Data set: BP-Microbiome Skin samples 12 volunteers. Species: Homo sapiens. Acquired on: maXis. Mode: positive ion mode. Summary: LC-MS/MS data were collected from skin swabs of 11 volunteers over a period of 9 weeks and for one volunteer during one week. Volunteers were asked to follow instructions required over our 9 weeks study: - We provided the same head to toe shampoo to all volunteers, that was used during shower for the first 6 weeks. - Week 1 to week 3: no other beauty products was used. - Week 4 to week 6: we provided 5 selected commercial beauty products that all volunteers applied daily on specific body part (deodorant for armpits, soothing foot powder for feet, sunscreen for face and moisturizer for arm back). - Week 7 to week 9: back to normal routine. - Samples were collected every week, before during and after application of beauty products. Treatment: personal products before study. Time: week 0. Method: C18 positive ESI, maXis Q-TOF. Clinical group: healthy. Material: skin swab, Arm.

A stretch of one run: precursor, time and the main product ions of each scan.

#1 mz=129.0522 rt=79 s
```text
102.0644, int 100
111.0462, int 88
110.0075, int 81
```

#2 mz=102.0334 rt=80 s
```text
88.0226, int 100
97.0294, int 70
88.9396, int 26
100.0322, int 25
84.9601, int 25
99.0247, int 21
```

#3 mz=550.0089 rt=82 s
```text
526.9932, int 100
527.4802, int 67
315.0398, int 61
133.9700, int 57
247.9226, int 57
533.0496, int 56
342.9966, int 51
331.2117, int 48
364.9672, int 48
115.9649, int 46
```

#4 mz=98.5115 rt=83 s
```text
87.0117, int 100
90.5290, int 83
90.5479, int 27
```

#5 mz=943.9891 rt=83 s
```text
943.9889, int 100
583.0448, int 10
831.8919, int 9
678.0037, int 9
544.7291, int 9
410.9017, int 8
714.5032, int 7
823.2909, int 7
862.8145, int 7
753.3558, int 6
```

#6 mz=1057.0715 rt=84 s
```text
944.0062, int 100
137.0709, int 44
532.1686, int 44
140.0685, int 41
553.0891, int 39
319.9668, int 39
737.4160, int 36
565.9541, int 30
588.6551, int 30
811.2034, int 29
```

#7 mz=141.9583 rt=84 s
```text
83.0181, int 100
82.0262, int 69
80.9482, int 47
97.0741, int 42
125.0978, int 41
107.0483, int 30
```

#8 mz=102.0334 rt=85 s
```text
88.0228, int 100
79.0175, int 98
97.0292, int 47
84.9619, int 43
```

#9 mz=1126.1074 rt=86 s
```text
188.0697, int 100
921.9995, int 81
205.0956, int 75
421.8864, int 36
118.0668, int 35
187.0453, int 32
467.9617, int 30
206.0862, int 29
943.9890, int 29
268.1121, int 28
```

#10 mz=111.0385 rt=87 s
```text
99.0143, int 100
79.0183, int 85
96.0144, int 68
87.0031, int 62
97.0290, int 61
98.9872, int 60
107.0195, int 55
88.0244, int 48
109.1481, int 15
```

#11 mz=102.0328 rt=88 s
```text
88.0233, int 100
79.0165, int 85
100.0342, int 38
84.9363, int 26
```

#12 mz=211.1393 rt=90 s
```text
130.0851, int 100
156.9891, int 50
142.9820, int 46
201.1424, int 46
166.1145, int 43
193.1931, int 41
141.9854, int 40
165.1296, int 40
192.0068, int 37
206.0323, int 36
```

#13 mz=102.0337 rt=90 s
```text
88.0219, int 100
97.0294, int 26
97.9928, int 14
```

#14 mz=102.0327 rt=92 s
```text
97.0290, int 100
88.0219, int 80
79.0174, int 20
```

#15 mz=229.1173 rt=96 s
```text
183.1105, int 100
229.1141, int 71
118.0843, int 67
217.0939, int 39
196.0383, int 38
187.9761, int 37
207.1437, int 35
184.1123, int 34
119.0872, int 33
143.9940, int 33
```

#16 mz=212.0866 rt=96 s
```text
212.0882, int 100
130.0847, int 86
195.1334, int 65
169.9617, int 61
183.1533, int 55
143.9988, int 54
154.9780, int 50
149.0567, int 47
131.9276, int 46
125.9842, int 41
```

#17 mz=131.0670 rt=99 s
```text
113.9601, int 100
87.0470, int 75
109.0360, int 69
111.0190, int 56
97.0290, int 55
```

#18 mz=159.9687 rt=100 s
```text
159.9665, int 100
141.9585, int 66
149.0228, int 49
130.9632, int 43
113.9621, int 42
101.0028, int 41
138.0338, int 37
141.0915, int 37
133.9527, int 35
151.0731, int 31
```

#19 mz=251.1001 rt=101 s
```text
251.1031, int 100
209.0336, int 68
170.0603, int 49
172.0962, int 43
93.0698, int 38
147.1118, int 38
151.9810, int 38
202.0541, int 35
231.9315, int 33
233.1137, int 29
```

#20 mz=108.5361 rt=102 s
```text
96.0110, int 100
87.0033, int 94
97.9339, int 68
89.9625, int 64
96.0602, int 57
96.1148, int 54
98.0185, int 21
```

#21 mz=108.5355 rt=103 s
```text
103.0267, int 100
87.0034, int 70
100.0620, int 69
98.9832, int 57
90.9475, int 56
97.9830, int 48
99.9447, int 30
```

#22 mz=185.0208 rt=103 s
```text
118.9692, int 100
114.9682, int 99
183.0888, int 93
93.0659, int 72
142.9630, int 67
178.9779, int 58
181.9769, int 57
141.9594, int 54
157.1311, int 51
163.8192, int 32
```

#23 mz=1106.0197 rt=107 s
```text
943.9794, int 100
183.0996, int 57
181.0804, int 57
182.0842, int 34
182.1110, int 33
467.4413, int 32
919.7990, int 32
944.9824, int 32
180.0779, int 30
185.1225, int 30
```

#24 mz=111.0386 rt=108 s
```text
88.0209, int 100
97.0284, int 63
79.0184, int 60
96.0095, int 56
99.0189, int 56
87.0035, int 51
89.1009, int 31
102.0303, int 31
100.0302, int 20
96.9761, int 17
```

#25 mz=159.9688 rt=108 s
```text
159.9677, int 100
141.9567, int 46
136.9964, int 29
148.0584, int 27
128.9422, int 25
96.9722, int 24
141.9735, int 24
97.9712, int 22
142.9606, int 21
99.9427, int 19
```

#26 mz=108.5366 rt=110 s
```text
98.5105, int 100
88.5071, int 28
97.5113, int 21
81.9402, int 20
100.4382, int 11
```

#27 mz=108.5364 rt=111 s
```text
87.0066, int 100
96.0095, int 91
90.9532, int 80
98.9713, int 33
```

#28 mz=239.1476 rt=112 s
```text
239.1460, int 100
181.0835, int 47
216.1402, int 46
159.0807, int 46
133.1062, int 40
196.1441, int 39
164.0813, int 37
130.0462, int 36
140.9521, int 30
89.0616, int 28
```

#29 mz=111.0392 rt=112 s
```text
81.9385, int 100
99.0126, int 95
87.0034, int 53
78.0011, int 32
88.0215, int 29
102.1267, int 10
```

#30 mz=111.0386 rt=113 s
```text
99.0103, int 100
96.0115, int 71
108.0171, int 38
```

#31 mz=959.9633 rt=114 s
```text
959.9616, int 100
592.0650, int 22
579.9432, int 21
760.9206, int 20
462.0332, int 19
106.0387, int 18
802.6144, int 17
848.0349, int 14
776.3022, int 14
559.7664, int 13
```

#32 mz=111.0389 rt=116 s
```text
88.0203, int 100
99.0120, int 97
108.0192, int 61
97.0279, int 54
100.0103, int 49
100.0342, int 48
91.0271, int 45
90.9494, int 37
90.0360, int 18
97.0819, int 12
```

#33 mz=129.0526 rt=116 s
```text
118.0408, int 100
110.0129, int 95
129.0511, int 85
109.0215, int 76
107.1408, int 67
99.1237, int 27
```

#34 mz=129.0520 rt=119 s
```text
129.0531, int 100
113.0621, int 84
101.0207, int 74
110.0992, int 72
```

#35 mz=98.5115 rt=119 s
```text
87.0024, int 100
88.0215, int 45
```

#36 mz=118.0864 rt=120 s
```text
118.0838, int 100
106.0325, int 65
101.0587, int 55
99.0465, int 50
99.9447, int 47
99.0821, int 45
113.9665, int 31
```

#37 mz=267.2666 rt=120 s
```text
251.8441, int 100
110.0722, int 91
113.1298, int 83
203.0046, int 79
173.1016, int 76
123.1245, int 72
193.9536, int 71
109.1003, int 65
133.9722, int 60
251.1537, int 60
```

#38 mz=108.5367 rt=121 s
```text
87.0043, int 100
98.0125, int 78
90.9437, int 55
82.9982, int 51
```

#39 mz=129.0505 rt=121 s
```text
118.0365, int 100
117.0236, int 96
111.9678, int 95
101.0208, int 76
106.0346, int 73
111.0421, int 45
```

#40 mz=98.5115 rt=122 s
```text
96.0067, int 100
79.0175, int 86
87.0052, int 81
88.0271, int 75
```

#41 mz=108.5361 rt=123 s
```text
90.9740, int 100
90.9532, int 88
96.0117, int 87
86.0041, int 78
87.0013, int 75
93.0601, int 54
80.9088, int 8
```

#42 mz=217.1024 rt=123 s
```text
144.0809, int 100
112.9670, int 64
133.9308, int 64
189.1281, int 60
184.1151, int 55
123.0385, int 54
158.0796, int 53
175.9368, int 53
200.1343, int 51
177.9847, int 50
```

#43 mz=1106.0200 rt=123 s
```text
943.9967, int 100
556.9058, int 60
788.0497, int 58
781.2506, int 55
977.9534, int 50
945.0141, int 49
185.1145, int 45
856.4264, int 44
233.1197, int 44
185.0739, int 43
```

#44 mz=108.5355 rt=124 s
```text
90.9496, int 100
87.0058, int 93
98.0106, int 65
100.1277, int 58
100.0123, int 55
100.0561, int 34
```

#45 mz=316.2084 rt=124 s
```text
227.1758, int 100
257.0700, int 95
149.0640, int 83
281.1569, int 80
263.1389, int 74
86.0944, int 72
213.1608, int 69
178.0881, int 68
267.1592, int 63
102.0906, int 62
```

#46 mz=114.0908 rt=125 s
```text
114.0907, int 100
97.0232, int 15
```

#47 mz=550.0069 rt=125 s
```text
526.9886, int 100
527.5035, int 54
538.4943, int 37
239.0054, int 36
470.9771, int 33
115.0877, int 32
519.5148, int 25
133.9726, int 24
257.1339, int 24
199.0757, int 24
```

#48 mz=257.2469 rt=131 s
```text
257.2446, int 100
184.1044, int 65
169.9878, int 51
125.1023, int 50
216.0526, int 47
236.0702, int 47
165.1680, int 45
139.0493, int 44
239.1591, int 43
209.2118, int 42
```

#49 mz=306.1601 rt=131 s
```text
306.1586, int 100
159.0181, int 22
293.1111, int 20
213.7998, int 20
265.9714, int 20
196.2138, int 19
218.8727, int 19
122.0110, int 18
138.0689, int 18
171.9659, int 18
```

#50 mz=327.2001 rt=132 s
```text
327.2020, int 100
280.1623, int 66
133.0854, int 53
267.2632, int 45
103.0792, int 26
298.9357, int 25
86.0958, int 24
262.1628, int 24
184.0262, int 23
285.2796, int 22
```

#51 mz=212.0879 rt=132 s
```text
149.0610, int 100
130.0886, int 75
108.0605, int 57
125.9856, int 53
151.9785, int 52
89.0560, int 48
153.0931, int 45
196.1275, int 43
192.9639, int 41
150.0706, int 39
```

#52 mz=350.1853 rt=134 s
```text
350.1887, int 100
309.1435, int 22
143.0914, int 21
167.1102, int 20
312.0829, int 19
266.9157, int 19
332.7873, int 19
179.0498, int 18
211.0532, int 18
235.0085, int 18
```

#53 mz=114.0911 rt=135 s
```text
114.0917, int 100
113.9645, int 29
113.0728, int 22
114.0536, int 13
```

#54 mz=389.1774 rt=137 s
```text
389.1808, int 100
341.2869, int 26
264.1784, int 25
203.9462, int 24
314.8811, int 19
201.0213, int 18
255.9017, int 18
359.2251, int 17
157.0813, int 16
327.2046, int 16
```

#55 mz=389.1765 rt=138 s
```text
389.1792, int 100
224.0646, int 18
295.9394, int 16
265.1422, int 16
382.1443, int 15
149.0180, int 14
371.3179, int 14
287.0239, int 14
344.9545, int 13
289.0617, int 13
```

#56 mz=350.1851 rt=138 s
```text
350.1867, int 100
186.0808, int 35
157.0963, int 23
302.2998, int 23
347.8515, int 21
328.1798, int 21
228.1147, int 20
298.1733, int 20
285.1678, int 20
154.0540, int 19
```

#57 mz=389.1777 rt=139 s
```text
389.1779, int 100
213.1145, int 14
241.1893, int 9
159.0959, int 8
149.0257, int 7
187.0019, int 7
267.0034, int 7
186.1167, int 7
191.1842, int 7
237.0609, int 7
```

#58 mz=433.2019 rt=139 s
```text
433.2006, int 100
159.0909, int 22
258.0528, int 21
302.0924, int 18
283.0000, int 17
249.0853, int 16
265.1066, int 15
218.1528, int 15
263.0778, int 15
133.0398, int 14
```

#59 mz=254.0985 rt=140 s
```text
254.0983, int 100
172.0961, int 73
204.9951, int 37
95.0866, int 26
173.1018, int 25
219.0434, int 23
212.1116, int 22
183.1832, int 21
190.0425, int 21
172.0598, int 20
```

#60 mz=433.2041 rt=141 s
```text
433.2019, int 100
240.0792, int 12
288.1971, int 12
283.0335, int 10
218.7787, int 10
417.2082, int 10
375.1237, int 9
409.1148, int 9
431.2599, int 9
295.1671, int 8
```

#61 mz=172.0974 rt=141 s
```text
172.0935, int 100
114.0855, int 45
87.0433, int 43
149.9805, int 37
140.9735, int 36
152.9531, int 36
148.9816, int 33
143.9775, int 29
154.9856, int 13
```

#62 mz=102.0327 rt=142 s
```text
88.0238, int 100
97.0271, int 84
79.0158, int 77
79.0281, int 63
84.9591, int 58
79.1024, int 25
```

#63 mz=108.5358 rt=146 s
```text
95.0110, int 100
90.9573, int 98
89.0072, int 97
97.9929, int 95
98.0106, int 74
87.0025, int 73
```

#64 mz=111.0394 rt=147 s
```text
87.0065, int 100
100.0302, int 86
99.0188, int 85
77.9994, int 76
111.0379, int 74
79.0167, int 69
88.0253, int 67
90.0058, int 63
97.0261, int 55
99.0722, int 19
```

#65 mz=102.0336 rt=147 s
```text
79.0175, int 100
88.0222, int 53
97.0292, int 37
99.5321, int 33
92.6024, int 19
92.6751, int 9
```

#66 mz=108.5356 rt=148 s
```text
96.0076, int 100
90.9456, int 94
87.0025, int 88
100.0521, int 61
98.9595, int 18
```

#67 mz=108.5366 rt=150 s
```text
87.0080, int 100
91.9513, int 59
89.9436, int 53
96.0096, int 52
81.9367, int 44
```

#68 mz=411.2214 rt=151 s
```text
411.2184, int 100
409.1809, int 38
89.0559, int 26
111.0428, int 24
279.9316, int 23
102.0564, int 22
353.1733, int 22
275.8094, int 21
351.0695, int 19
295.0610, int 19
```

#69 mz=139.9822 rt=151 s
```text
139.9809, int 100
102.9708, int 43
116.9656, int 34
121.0264, int 27
118.0171, int 24
100.0282, int 21
81.9421, int 19
82.0249, int 19
98.9555, int 18
99.9549, int 18
```

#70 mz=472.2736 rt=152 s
```text
455.2501, int 100
472.2797, int 55
133.0888, int 29
456.2455, int 21
376.0020, int 15
81.8755, int 15
115.0493, int 14
217.1011, int 14
111.0432, int 13
129.0552, int 13
```

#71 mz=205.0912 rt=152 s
```text
205.0905, int 100
183.0741, int 46
187.0970, int 36
171.0365, int 31
161.0641, int 29
95.0905, int 28
105.0707, int 27
134.0045, int 27
135.0421, int 27
123.0794, int 25
```

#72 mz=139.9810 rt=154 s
```text
139.9837, int 100
80.9447, int 34
81.0323, int 30
98.9912, int 29
137.0431, int 28
115.9681, int 25
116.9666, int 25
121.0271, int 24
97.0252, int 22
112.9862, int 19
```

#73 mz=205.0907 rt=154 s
```text
205.0918, int 100
144.1087, int 35
183.0782, int 34
186.0733, int 34
187.0998, int 30
152.1159, int 27
181.0183, int 26
157.9871, int 24
163.0061, int 23
149.1078, int 15
```

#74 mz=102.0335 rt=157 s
```text
88.0230, int 100
79.0163, int 52
97.0290, int 34
102.0303, int 29
84.9607, int 27
100.0342, int 26
```

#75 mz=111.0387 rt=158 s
```text
89.0222, int 100
91.0271, int 100
96.0134, int 96
```

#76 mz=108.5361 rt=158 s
```text
86.9542, int 100
87.0051, int 94
90.9437, int 71
102.9782, int 39
101.0847, int 30
```

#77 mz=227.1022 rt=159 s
```text
227.1042, int 100
205.0890, int 22
218.0969, int 14
161.0627, int 13
207.0551, int 13
199.0167, int 11
123.0827, int 11
143.9965, int 11
165.0964, int 11
130.9500, int 10
```

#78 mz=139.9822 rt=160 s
```text
139.9811, int 100
116.9651, int 41
102.9722, int 41
82.0429, int 28
95.0866, int 26
82.0285, int 25
121.0467, int 21
98.9558, int 21
113.0241, int 21
84.9638, int 19
```

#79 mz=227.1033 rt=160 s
```text
227.1028, int 100
189.0407, int 45
191.0687, int 34
207.0530, int 31
136.0813, int 26
146.0361, int 25
213.1347, int 24
99.0426, int 24
182.1138, int 24
167.0685, int 22
```

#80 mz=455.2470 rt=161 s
```text
453.2085, int 100
133.0834, int 65
455.2478, int 65
185.0226, int 41
131.0704, int 40
203.0784, int 37
85.0298, int 36
445.7708, int 36
159.0764, int 35
280.1412, int 34
```

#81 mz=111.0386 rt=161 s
```text
99.0124, int 100
87.0021, int 52
97.0251, int 50
106.0326, int 47
96.0057, int 44
79.0144, int 44
100.0303, int 41
88.0216, int 40
90.0040, int 37
97.0114, int 28
```

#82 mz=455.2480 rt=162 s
```text
455.2467, int 100
218.0940, int 59
392.2162, int 57
453.2138, int 57
112.0519, int 47
353.2182, int 46
254.9898, int 43
89.0588, int 42
129.0529, int 42
453.0105, int 40
```

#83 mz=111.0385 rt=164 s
```text
99.0118, int 100
87.0025, int 80
108.9613, int 67
102.0303, int 62
97.0075, int 60
96.0076, int 59
79.0175, int 55
97.0251, int 55
101.0088, int 39
```

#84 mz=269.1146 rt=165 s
```text
269.1143, int 100
225.0893, int 40
250.0650, int 29
208.1034, int 25
247.1063, int 24
179.0843, int 24
181.0610, int 24
161.0677, int 22
267.1100, int 22
247.0242, int 21
```

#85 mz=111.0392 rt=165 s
```text
88.0235, int 100
99.0123, int 82
99.0366, int 54
79.0165, int 47
89.0222, int 46
97.0311, int 43
96.0076, int 41
95.9901, int 40
87.0055, int 39
109.0443, int 35
```

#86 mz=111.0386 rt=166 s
```text
100.0322, int 100
99.0114, int 91
100.1376, int 75
88.0271, int 73
87.0061, int 72
97.0270, int 72
92.9393, int 25
109.0339, int 20
```

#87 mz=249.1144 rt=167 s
```text
249.1163, int 100
132.0899, int 18
204.0754, int 18
216.0847, int 18
214.1313, int 17
205.0947, int 16
168.1370, int 15
97.0643, int 15
197.0388, int 15
192.0977, int 14
```

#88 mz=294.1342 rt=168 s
```text
294.1378, int 100
257.1943, int 38
139.0751, int 38
109.1004, int 36
290.8860, int 36
99.0425, int 34
160.1205, int 34
110.0722, int 33
252.1597, int 31
259.1196, int 31
```

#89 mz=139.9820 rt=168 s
```text
139.9834, int 100
116.9646, int 84
121.0292, int 47
84.9638, int 39
118.9367, int 39
97.0623, int 36
121.9802, int 35
80.9589, int 33
102.9735, int 31
117.9648, int 29
```

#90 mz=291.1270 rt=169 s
```text
291.1271, int 100
269.1111, int 55
277.0984, int 21
177.1132, int 14
139.0564, int 14
239.0944, int 14
287.1518, int 14
283.1425, int 13
247.1043, int 13
119.0842, int 12
```

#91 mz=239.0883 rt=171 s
```text
239.0895, int 100
99.0762, int 26
95.0904, int 18
127.0822, int 17
169.0427, int 13
117.0881, int 13
151.0291, int 13
177.1132, int 13
147.1142, int 12
149.0616, int 12
```

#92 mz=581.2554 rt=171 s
```text
581.2560, int 100
456.1723, int 39
326.1229, int 30
560.8864, int 30
167.0690, int 28
364.2800, int 27
80.9446, int 27
235.0907, int 27
315.0115, int 26
383.6651, int 25
```

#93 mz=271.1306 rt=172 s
```text
271.1319, int 100
175.1031, int 23
249.1101, int 22
181.2242, int 22
205.0975, int 18
149.0568, int 17
240.1099, int 17
189.0489, int 14
232.1254, int 13
117.9351, int 12
```

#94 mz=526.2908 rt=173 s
```text
526.2903, int 100
483.6758, int 9
382.2335, int 9
184.0747, int 9
500.4825, int 8
485.1414, int 8
231.0634, int 8
293.0089, int 8
370.0699, int 7
337.1057, int 7
```

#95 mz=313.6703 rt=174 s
```text
89.0596, int 100
305.1565, int 77
252.1273, int 69
208.0976, int 68
277.0953, int 57
196.0718, int 54
187.0616, int 43
129.0281, int 42
264.0588, int 42
203.0783, int 42
```

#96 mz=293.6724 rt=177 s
```text
89.0586, int 100
134.0904, int 77
271.1314, int 71
87.0525, int 53
178.1225, int 53
95.0477, int 50
132.8930, int 50
161.0676, int 50
197.1030, int 50
213.9276, int 49
```

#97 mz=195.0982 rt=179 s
```text
195.0990, int 100
155.1051, int 14
142.9677, int 8
89.0578, int 7
151.0731, int 7
123.0893, int 6
171.9661, int 6
169.0197, int 6
171.9997, int 5
```

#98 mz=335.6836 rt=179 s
```text
327.1705, int 100
89.0592, int 90
327.6769, int 51
177.1107, int 48
252.1278, int 47
230.1118, int 47
133.0851, int 37
186.0867, int 37
129.0551, int 32
261.1327, int 31
```

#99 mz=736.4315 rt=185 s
```text
736.4276, int 100
133.0850, int 69
173.0853, int 24
719.4018, int 21
89.0578, int 20
177.1120, int 19
111.0469, int 15
307.1752, int 14
129.0574, int 13
574.1698, int 13
```

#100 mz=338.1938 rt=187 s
```text
144.0748, int 100
89.0584, int 100
133.0849, int 71
188.1016, int 56
177.1160, int 56
197.1091, int 52
219.1244, int 47
134.0919, int 46
111.0410, int 40
283.1805, int 37
```

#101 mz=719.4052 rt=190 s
```text
719.4016, int 100
717.3760, int 44
111.0413, int 30
133.0866, int 28
89.0606, int 28
177.1088, int 20
655.6895, int 17
133.1154, int 17
138.0689, int 17
355.2348, int 16
```

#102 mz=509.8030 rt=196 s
```text
133.0845, int 100
89.0591, int 100
501.2872, int 85
501.7922, int 78
287.1457, int 55
177.1145, int 50
239.1482, int 45
243.1210, int 38
423.7132, int 35
111.0420, int 33
```

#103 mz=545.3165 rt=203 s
```text
133.0850, int 100
89.0602, int 67
155.0706, int 43
239.1478, int 32
177.1123, int 29
327.2006, int 25
95.0491, int 24
534.7928, int 24
178.1189, int 22
534.2831, int 21
```

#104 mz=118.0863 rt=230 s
```text
118.0870, int 100
99.9447, int 19
```

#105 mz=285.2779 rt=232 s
```text
285.2796, int 100
133.9723, int 44
150.9021, int 42
277.1481, int 42
123.1136, int 41
188.9915, int 41
109.1128, int 39
125.1000, int 38
269.2396, int 38
127.1495, int 38
```

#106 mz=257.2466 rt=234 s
```text
85.0977, int 100
208.0778, int 94
229.1068, int 89
239.1452, int 89
104.1092, int 83
108.0131, int 83
146.1203, int 81
137.1316, int 79
239.1193, int 77
233.0472, int 76
```

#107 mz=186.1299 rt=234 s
```text
163.1155, int 100
145.1080, int 24
181.1221, int 21
171.0783, int 19
134.9614, int 18
164.1155, int 17
186.1329, int 16
97.9674, int 16
170.0761, int 16
169.1182, int 15
```

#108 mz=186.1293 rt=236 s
```text
163.1138, int 100
127.1069, int 75
148.9743, int 63
163.9644, int 58
169.1259, int 48
181.1276, int 45
186.1302, int 45
170.0890, int 43
137.0175, int 42
116.9549, int 37
```

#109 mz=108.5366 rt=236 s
```text
87.0064, int 100
90.9457, int 38
89.9663, int 14
98.0146, int 14
98.9319, int 10
```

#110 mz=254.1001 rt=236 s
```text
172.0952, int 100
83.0870, int 48
228.9713, int 37
149.0908, int 36
183.1240, int 35
168.2016, int 34
148.9986, int 33
241.9370, int 33
200.0839, int 31
201.1341, int 30
```

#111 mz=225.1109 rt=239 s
```text
225.1125, int 100
121.1081, int 32
200.9848, int 32
201.9667, int 31
159.9672, int 23
95.0537, int 17
204.9411, int 12
```

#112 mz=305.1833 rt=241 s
```text
245.1505, int 100
142.9394, int 69
143.9966, int 60
246.1824, int 60
286.2903, int 57
139.1057, int 55
238.0752, int 55
214.0588, int 54
145.0050, int 53
277.0888, int 52
```

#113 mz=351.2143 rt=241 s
```text
351.2110, int 100
171.1354, int 44
275.1300, int 43
101.0589, int 42
160.0527, int 42
103.0773, int 40
187.1161, int 35
113.0580, int 33
330.1492, int 33
333.1249, int 33
```

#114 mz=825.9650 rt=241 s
```text
468.2116, int 100
758.2096, int 95
95.0498, int 93
215.1100, int 93
230.9579, int 93
354.1532, int 93
580.9497, int 93
629.5674, int 93
327.2263, int 87
451.8862, int 85
```

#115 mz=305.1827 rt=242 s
```text
245.1483, int 100
175.1953, int 42
267.1271, int 39
121.0141, int 38
151.0806, int 37
276.0904, int 35
275.0212, int 34
203.1012, int 32
253.1902, int 31
153.0073, int 30
```

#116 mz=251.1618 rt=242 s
```text
251.1589, int 100
176.0357, int 32
117.0904, int 30
193.9097, int 29
82.0250, int 27
100.9910, int 26
249.1608, int 26
211.0119, int 24
199.1488, int 18
238.0937, int 16
```

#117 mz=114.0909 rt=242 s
```text
114.0897, int 100
93.0929, int 18
```

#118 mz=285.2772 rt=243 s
```text
285.2765, int 100
113.0602, int 33
248.2140, int 30
228.1749, int 30
124.1238, int 28
127.1070, int 28
161.0805, int 28
265.1003, int 27
113.1321, int 26
165.0941, int 26
```
